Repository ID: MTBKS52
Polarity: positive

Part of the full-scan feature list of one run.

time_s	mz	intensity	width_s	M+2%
1046	676.666	7.6e1	8	-
1046	637.641	6.0e1	15	-
1046	590.571	7.7e1	5	-
1046	764.535	5.8e1	4	-
1047	726.475	1.3e2	4	-
1047	904.522	6.6e1	3	-
1047	797.525	6.3e3	4	10
1047	792.570	2.1e3	3	16
1047	731.442	7.3e2	4	11
1047	806.585	7.0e2	3	16
1047	1572.066	5.8e2	3	47
1047	613.491	5.5e2	4	-
1047	691.411	5.4e2	4	11
1047	813.501	4.4e2	4	24
1047	766.515	2.3e2	3	20
1047	820.604	2.3e2	3	-
1047	748.455	1.6e2	4	-
1047	833.485	1.4e2	4	-
1047	862.609	1.2e2	3	-
1047	805.480	9.3e1	3	-
1047	747.419	8.4e1	4	-
1047	727.487	8.0e1	3	-
1047	780.534	8.0e1	5	-
1047	1568.098	7.7e1	2	-
1047	686.460	7.7e1	3	-
1047	859.609	7.1e1	2	-
1047	843.536	6.8e1	3	-
1048	771.474	1.0e3	4	14
1048	753.410	3.3e2	4	13
1048	865.521	1.7e2	4	-
1048	787.458	1.2e2	3	-
1048	788.483	1.2e2	3	-
1048	665.365	5.8e1	4	-
1049	568.581	6.8e1	14	-
1049	590.564	6.5e1	5	-
1049	678.675	6.2e1	5	-
1050	608.617	9.2e1	10	-
1050	672.644	6.1e1	6	-
1050	633.610	5.9e1	8	-
1051	624.641	7.2e1	15	-
